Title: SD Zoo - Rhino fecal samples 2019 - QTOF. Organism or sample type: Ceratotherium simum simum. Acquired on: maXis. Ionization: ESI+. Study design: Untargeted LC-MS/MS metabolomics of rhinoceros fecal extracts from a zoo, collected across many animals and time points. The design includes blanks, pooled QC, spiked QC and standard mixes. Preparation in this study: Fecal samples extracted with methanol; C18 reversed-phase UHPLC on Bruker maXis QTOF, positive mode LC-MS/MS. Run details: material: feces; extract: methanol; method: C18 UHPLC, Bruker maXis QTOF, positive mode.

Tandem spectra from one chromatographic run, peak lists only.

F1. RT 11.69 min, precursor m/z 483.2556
123.041 ... 78
153.052 ... 16
177.088 ... 20
179.066 ... 49
179.105 ... 19
181.084 ... 37
193.083 ... 39
195.099 ... 42
209.078 ... 31
209.114 ... 17
223.094 ... 28
235.130 ... 40
237.111 ... 100
251.124 ... 29
267.122 ... 19
277.142 ... 18
279.161 ... 20
295.150 ... 46
311.147 ... 26
481.255 ... 36
481.448 ... 23
483.261 ... 34

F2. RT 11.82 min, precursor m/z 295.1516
90.977 ... 22
123.043 ... 20
137.058 ... 4
158.192 ... 3
158.965 ... 9
163.073 ... 3
179.067 ... 100
180.074 ... 7
186.222 ... 3
195.099 ... 20
207.098 ... 5
221.117 ... 2
227.026 ... 3
235.093 ... 15
235.126 ... 3
236.098 ... 3
237.109 ... 99
238.113 ... 4
239.094 ... 4
293.139 ... 9
293.174 ... 6
295.150 ... 16

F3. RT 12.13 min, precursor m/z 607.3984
90.978 ... 2
123.042 ... 3
137.057 ... 1
158.965 ... 3
181.083 ... 2
193.082 ... 2
200.952 ... 8
216.927 ... 1
223.094 ... 1
237.114 ... 1
249.109 ... 1
287.196 ... 4
311.148 ... 2
351.156 ... 2
365.171 ... 13
366.177 ... 3
379.186 ... 7
380.190 ... 1
604.542 ... 1
605.380 ... 2
605.427 ... 1
607.398 ... 100

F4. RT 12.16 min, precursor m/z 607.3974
90.977 ... 3
123.043 ... 2
158.966 ... 4
181.085 ... 2
184.885 ... 2
200.952 ... 42
216.925 ... 2
226.950 ... 6
273.180 ... 3
282.281 ... 4
287.195 ... 5
296.295 ... 5
336.927 ... 6
351.161 ... 3
365.173 ... 23
366.176 ... 6
379.186 ... 8
380.195 ... 3
604.393 ... 2
604.571 ... 2
605.378 ... 2
607.396 ... 100
